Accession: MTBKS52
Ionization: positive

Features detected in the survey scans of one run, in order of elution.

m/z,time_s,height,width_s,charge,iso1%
672.638,989,3.5e1,4,-,-
577.538,989,3.2e1,3,-,-
510.497,989,3.1e1,6,-,-
143.968,989,2.4e1,7,-,-
707.683,989,2.0e1,4,-,-
707.503,989,1.8e1,7,-,-
621.617,990,3.9e1,19,-,-
613.194,990,3.5e1,9,-,-
613.555,990,2.6e1,6,-,-
583.501,990,1.5e1,5,-,-
588.548,990,4.1e1,4,-,-
617.576,990,3.6e1,4,-,-
560.519,990,3.1e1,5,-,-
666.689,990,3.0e1,4,-,-
371.278,990,2.3e1,5,-,-
597.613,990,2.2e1,4,-,-
585.515,990,1.8e1,8,-,-
714.707,990,1.7e1,4,-,-
149.028,990,1.2e1,7,-,-
591.575,991,3.4e1,7,-,-
587.530,991,2.7e1,12,-,-
498.514,991,2.1e1,5,-,-
103.957,991,2.0e1,3,-,-
529.442,991,2.0e1,6,-,-
639.220,991,1.4e1,4,-,-
721.725,991,1.1e1,6,-,-
610.626,991,4.7e1,4,-,-
550.533,991,4.5e1,4,-,-
676.676,991,3.5e1,11,-,-
626.200,991,3.3e1,4,-,-
586.531,991,2.7e1,4,-,-
535.502,991,2.5e1,5,-,-
693.466,991,2.5e1,5,-,-
443.345,991,2.3e1,4,-,-
505.450,991,1.4e1,3,-,-
630.604,992,4.4e1,15,-,-
146.985,992,4.2e1,30,-,-
605.583,992,3.7e1,8,-,-
602.569,992,3.6e1,4,-,-
540.557,992,3.6e1,4,-,-
534.499,992,2.9e1,11,-,-
539.535,992,2.8e1,8,-,-
313.240,992,2.6e1,6,-,-
584.607,992,2.0e1,4,-,-
533.376,992,1.7e1,4,-,-
614.184,992,1.5e1,9,-,-
457.345,992,1.1e1,5,-,-
644.608,992,3.4e1,6,-,-
598.509,992,1.5e1,5,-,-
136.025,992,1.5e1,16,-,-
593.578,993,4.8e1,4,-,-
550.542,993,4.5e1,4,-,-
401.292,993,3.8e1,7,-,-
637.633,993,3.0e1,6,-,-
508.492,993,2.5e1,10,-,-
744.594,993,2.1e1,4,-,-
545.477,993,2.0e1,7,-,-
528.555,993,1.9e1,5,-,-
147.940,993,1.6e1,4,-,-
694.471,993,1.6e1,5,-,-
506.473,993,1.6e1,4,-,-
491.441,993,1.4e1,4,-,-
335.281,993,1.1e1,4,-,-
595.595,993,3.4e1,4,-,-
413.269,993,3.4e1,3,-,-
637.652,993,2.8e1,5,-,-
111.525,993,9.1e0,4,-,-
678.694,994,2.8e1,4,-,-
642.601,994,2.7e1,12,-,-
613.518,994,2.6e1,5,-,-
584.506,994,2.5e1,3,-,-
573.523,994,2.3e1,5,-,-
684.653,994,2.1e1,4,-,-
643.594,994,2.1e1,4,-,-
243.890,994,1.5e1,6,-,-
742.720,994,1.2e1,8,-,-
662.660,994,4.3e1,10,-,-
569.580,994,3.0e1,10,-,-
553.561,994,2.7e1,9,-,-
429.322,994,2.2e1,12,-,-
549.502,994,2.0e1,5,-,-
273.170,994,1.6e1,9,-,-
694.726,994,1.5e1,6,-,-
393.314,994,1.0e1,4,-,-
602.560,995,3.9e1,7,-,-
579.573,995,3.8e1,7,-,-
540.550,995,3.1e1,4,-,-
570.597,995,2.4e1,5,-,-
700.685,995,2.0e1,7,-,-
124.088,995,1.3e1,3,-,-
658.623,995,3.4e1,13,-,-
522.511,995,2.5e1,4,-,-
512.526,995,2.3e1,10,-,-
528.418,995,1.4e1,4,-,-
720.724,995,1.2e1,5,-,-
632.606,996,4.7e1,9,-,-
182.193,996,4.2e1,14,-,-
609.610,996,3.5e1,4,-,-
112.092,996,2.1e1,4,-,-
143.965,996,1.7e1,6,-,-
648.644,996,4.5e1,8,1,51
406.338,996,4.3e1,13,-,-
554.559,996,4.0e1,7,-,-
595.606,996,3.5e1,5,-,-
565.561,996,2.9e1,7,-,-
102.087,996,2.5e1,4,-,-
532.491,996,2.0e1,4,-,-
500.524,996,1.5e1,8,-,-
527.540,996,1.3e1,4,-,-
646.629,997,4.7e1,17,-,-
648.652,997,4.6e1,5,-,-
535.497,997,2.1e1,9,-,-
494.470,997,2.1e1,4,-,-
140.999,997,1.0e1,5,-,-
536.529,997,3.7e1,5,-,-
548.514,997,3.4e1,7,-,-
588.562,997,3.0e1,4,-,-
560.509,997,3.0e1,5,-,-
441.356,997,2.7e1,3,-,-
542.445,997,1.6e1,4,-,-
611.514,997,1.4e1,5,-,-
284.295,997,8.7e0,5,-,-
485.380,998,4.7e1,4,-,-
540.557,998,3.5e1,4,-,-
480.447,998,2.8e1,3,-,-
597.624,998,1.9e1,3,-,-
521.488,998,1.6e1,4,-,-
129.992,998,1.4e1,9,-,-
250.183,998,1.4e1,7,-,-
463.387,998,1.1e1,6,-,-
574.538,998,3.8e1,3,-,-
551.533,998,3.3e1,20,-,-
706.731,998,2.3e1,4,-,-
513.531,998,1.1e1,3,-,-
105.958,998,1.1e1,6,-,-
664.674,999,3.6e1,2,-,-
401.291,999,3.1e1,5,-,-
609.623,999,3.0e1,4,-,-
537.521,999,2.3e1,5,-,-
561.521,999,2.3e1,4,-,-
508.484,999,2.2e1,3,-,-
509.482,999,1.6e1,8,-,-
464.410,999,1.3e1,6,-,-
186.987,999,9.1e0,4,-,-
638.653,1000,4.7e1,5,-,-
575.542,1000,2.5e1,5,-,-
612.542,1000,2.3e1,5,-,-
496.498,1000,2.0e1,6,-,-
423.331,1000,1.5e1,5,-,-
384.352,1000,1.2e1,4,-,-
655.580,1000,1.2e1,3,-,-
636.647,1000,4.7e1,10,-,-
562.537,1000,4.4e1,19,-,-
261.151,1000,4.1e1,3,-,-
630.592,1000,3.6e1,10,-,-
656.618,1000,2.4e1,3,-,-
710.658,1000,1.6e1,6,-,-
339.361,1000,1.2e1,4,-,-
436.347,1001,3.6e1,3,-,-
671.633,1001,1.9e1,4,-,-
590.561,1001,4.8e1,3,-,-
524.520,1001,3.9e1,11,-,-
591.569,1001,3.6e1,5,-,-
102.131,1001,3.0e1,27,-,-
583.609,1001,2.5e1,5,-,-
385.305,1001,2.5e1,4,-,-
601.544,1001,2.4e1,5,-,-
704.718,1001,2.2e1,4,-,-
440.362,1001,2.0e1,7,-,-
514.531,1001,1.2e1,5,-,-
605.573,1002,4.4e1,2,-,-
674.655,1002,3.4e1,5,-,-
668.641,1002,2.8e1,5,-,-
613.536,1002,2.8e1,8,-,-
525.521,1002,2.7e1,5,-,-
508.495,1002,2.0e1,6,-,-
660.643,1002,4.6e1,3,-,-
659.624,1002,2.7e1,3,-,-
494.466,1002,2.0e1,7,-,-
547.499,1002,1.9e1,6,-,-
429.328,1002,1.8e1,4,-,-
685.630,1002,1.8e1,3,-,-
341.273,1002,1.6e1,9,-,-
499.390,1002,1.0e1,3,-,-
662.658,1003,4.3e1,13,-,-
567.563,1003,3.2e1,12,-,-
559.506,1003,1.9e1,5,-,-
124.088,1003,1.4e1,7,-,-
653.699,1003,1.3e1,5,-,-
501.408,1003,1.2e1,3,-,-
102.081,1003,1.2e1,5,-,-
493.449,1003,1.1e1,6,-,-
582.601,1003,5.0e1,24,-,-
581.580,1003,4.7e1,15,-,-
618.607,1003,4.4e1,8,-,-
548.525,1003,3.3e1,15,-,-
702.678,1003,3.2e1,5,-,-
534.514,1003,3.0e1,5,-,-
399.310,1003,2.6e1,6,-,-
677.664,1003,2.2e1,4,-,-
585.504,1003,2.0e1,4,-,-
703.569,1003,2.0e1,10,-,-
112.089,1003,1.8e1,6,-,-
648.645,1004,4.8e1,3,-,-
588.549,1004,4.4e1,9,-,-
357.268,1004,3.7e1,19,1,22
692.687,1004,3.3e1,4,-,-
589.556,1004,2.9e1,9,-,-
674.672,1004,2.9e1,5,-,-
597.612,1004,2.3e1,4,-,-
732.737,1004,2.2e1,5,-,-
575.405,1004,1.9e1,4,-,-
650.661,1004,4.6e1,9,-,-
614.552,1004,4.4e1,7,-,-
445.322,1004,3.5e1,11,-,-
627.583,1004,2.2e1,3,-,-
408.361,1004,9.9e0,4,-,-
538.539,1005,4.2e1,8,-,-
619.602,1005,3.4e1,5,-,-
672.634,1005,2.7e1,5,-,-
584.627,1005,1.5e1,6,-,-
170.103,1005,1.5e1,5,-,-
671.617,1005,1.5e1,3,-,-
607.596,1005,4.1e1,10,-,-
704.700,1005,3.2e1,5,-,-
327.250,1005,2.1e1,7,-,-
112.086,1005,2.0e1,5,-,-
598.634,1005,1.4e1,3,-,-
638.662,1006,3.8e1,4,-,-
536.526,1006,3.6e1,4,-,-
678.692,1006,3.4e1,10,-,-
401.291,1006,3.4e1,8,-,-
560.526,1006,3.0e1,7,-,-
575.524,1006,2.9e1,10,-,-
273.175,1006,2.1e1,7,-,-
532.490,1006,2.0e1,3,-,-
693.683,1006,1.9e1,9,-,-
665.454,1006,1.3e1,4,-,-
500.521,1006,1.3e1,4,-,-
484.491,1006,1.1e1,4,-,-
635.631,1006,3.6e1,10,-,-
522.508,1006,3.2e1,9,-,-
553.549,1006,2.9e1,7,-,-
518.477,1006,2.1e1,4,-,-
543.455,1006,1.9e1,11,-,-
103.959,1006,1.8e1,7,-,-
689.554,1006,1.7e1,4,-,-
593.585,1007,4.8e1,29,-,-
616.577,1007,4.5e1,7,-,-
676.680,1007,3.5e1,3,-,-
751.519,1007,1.6e1,4,-,-
563.531,1007,3.9e1,19,-,-
579.560,1007,3.6e1,5,-,-
642.590,1007,3.1e1,4,-,-
679.701,1007,2.4e1,3,-,-
542.565,1007,1.8e1,3,-,-
105.960,1007,1.1e1,4,-,-
577.550,1008,3.5e1,4,-,-
565.545,1008,3.2e1,11,-,-
647.625,1008,3.2e1,14,-,-
730.706,1008,2.0e1,5,-,-
519.458,1008,2.0e1,9,-,-
494.460,1008,2.0e1,6,-,-
407.344,1008,1.9e1,3,-,-
750.536,1008,1.9e1,2,-,-
535.497,1008,1.8e1,3,-,-
517.434,1008,1.6e1,4,-,-
575.407,1008,1.4e1,2,-,-
147.939,1008,1.2e1,4,-,-
457.341,1008,1.0e1,6,-,-
538.533,1008,4.4e1,4,-,-
621.612,1008,4.0e1,7,-,-
601.544,1008,3.1e1,7,-,-
534.517,1008,2.6e1,3,-,-
478.433,1008,1.0e1,5,-,-
576.546,1009,4.1e1,11,-,-
649.642,1009,2.9e1,6,-,-
102.128,1009,2.7e1,9,-,-
406.332,1009,3.6e1,5,-,-
526.538,1009,3.1e1,8,-,-
543.134,1009,2.9e1,6,-,-
341.268,1009,2.6e1,7,-,-
520.476,1009,2.1e1,2,-,-
570.600,1009,2.0e1,10,-,-
542.578,1009,1.7e1,6,-,-
498.514,1009,1.6e1,14,-,-
481.462,1009,1.2e1,6,-,-
149.937,1009,1.0e1,7,-,-
632.618,1010,5.0e1,6,-,-
512.523,1010,2.9e1,9,-,-
615.556,1010,2.7e1,6,-,-
663.474,1010,2.7e1,6,-,-
551.194,1010,4.6e1,4,-,-
692.692,1010,3.7e1,4,-,-
313.243,1010,3.4e1,5,-,-
653.584,1010,1.7e1,7,-,-
407.336,1010,1.6e1,5,-,-
565.221,1010,9.1e0,4,-,-
554.573,1011,4.4e1,23,-,-
619.604,1011,3.7e1,6,-,-
664.676,1011,3.5e1,3,-,-
574.529,1011,3.4e1,6,-,-
557.106,1011,3.2e1,6,-,-
617.589,1011,3.0e1,11,-,-
103.959,1011,2.1e1,5,-,-
484.384,1011,2.1e1,6,-,-
639.670,1011,1.5e1,5,-,-
396.331,1011,1.0e1,3,-,-
641.591,1011,2.7e1,5,-,-
572.513,1011,2.5e1,4,-,-
707.691,1011,2.2e1,4,-,-
173.085,1011,1.2e1,5,-,-
167.035,1011,1.1e1,3,-,-
602.559,1012,4.2e1,9,-,-
112.090,1012,1.6e1,7,-,-
359.244,1012,1.4e1,6,-,-
693.475,1012,1.2e1,3,-,-
440.356,1012,1.2e1,5,-,-
664.665,1012,4.5e1,14,-,-
628.568,1012,3.6e1,7,-,-
635.638,1012,3.0e1,5,-,-
549.516,1012,3.0e1,4,-,-
591.571,1012,2.9e1,5,-,-
539.538,1012,2.6e1,5,-,-
663.669,1012,2.3e1,17,-,-
556.467,1012,1.4e1,4,-,-
477.417,1012,1.3e1,5,-,-
577.543,1013,4.5e1,6,-,-
393.301,1013,4.5e1,8,-,-
662.651,1013,4.2e1,3,-,-
676.674,1013,3.5e1,5,-,-
656.600,1013,3.3e1,8,-,-
631.599,1013,3.1e1,8,-,-
704.684,1013,2.9e1,6,-,-
547.491,1013,2.5e1,11,-,-
663.458,1013,2.4e1,5,-,-
555.578,1013,2.3e1,9,-,-
358.276,1013,1.0e1,3,-,-
576.554,1013,4.8e1,13,-,-
616.578,1013,4.1e1,4,-,-
567.574,1013,3.7e1,14,-,-
522.494,1013,2.8e1,5,-,-
710.693,1013,2.2e1,6,-,-
570.477,1013,2.1e1,4,-,-
473.347,1013,1.6e1,2,-,-
703.561,1013,1.3e1,4,-,-
702.685,1014,3.3e1,4,-,-
688.673,1014,3.2e1,5,-,-
522.502,1014,3.1e1,7,-,-
273.176,1014,2.4e1,7,-,-
636.638,1014,4.6e1,7,1,61
574.538,1014,3.8e1,8,-,-
670.638,1014,2.0e1,3,-,-
545.492,1014,1.6e1,4,-,-
644.618,1015,4.4e1,34,-,-
551.531,1015,3.5e1,8,-,-
534.499,1015,2.9e1,6,-,-
520.490,1015,2.2e1,8,-,-
494.477,1015,1.7e1,6,-,-
484.485,1015,1.5e1,3,-,-
538.536,1015,5.0e1,7,-,-
686.651,1015,3.6e1,4,-,-
313.245,1015,3.3e1,9,-,-
217.111,1015,2.9e1,12,-,-
414.277,1015,2.8e1,6,-,-
656.616,1015,2.7e1,6,-,-
520.480,1015,2.1e1,4,-,-
358.268,1015,1.4e1,4,-,-
605.582,1016,4.2e1,6,-,-
524.522,1016,3.9e1,9,1,51
621.621,1016,3.6e1,4,-,-
516.439,1016,1.2e1,6,-,-
646.631,1016,4.7e1,9,-,-
575.538,1016,3.4e1,8,-,-
763.549,1016,2.1e1,3,-,-
712.668,1016,1.9e1,5,-,-
498.393,1016,1.6e1,5,-,-
610.629,1017,5.0e1,13,-,-
674.658,1017,3.9e1,12,-,-
563.534,1017,3.9e1,6,-,-
510.503,1017,3.1e1,12,-,-
629.579,1017,3.0e1,8,-,-
443.345,1017,2.7e1,6,-,-
583.619,1017,1.9e1,3,-,-
708.647,1017,1.7e1,6,-,-
366.334,1017,1.7e1,6,-,-
147.936,1017,1.1e1,6,-,-
550.543,1017,4.2e1,6,-,-
561.507,1017,2.8e1,11,-,-
765.512,1017,2.8e1,6,-,-
585.511,1017,2.1e1,6,-,-
733.596,1017,1.4e1,4,-,-
554.572,1018,4.5e1,5,-,-
602.559,1018,3.9e1,7,-,-
565.557,1018,3.4e1,8,-,-
623.641,1018,3.2e1,5,-,-
587.528,1018,3.0e1,3,-,-
521.491,1018,3.0e1,4,-,-
573.502,1018,2.6e1,4,-,-
704.718,1018,2.5e1,6,-,-
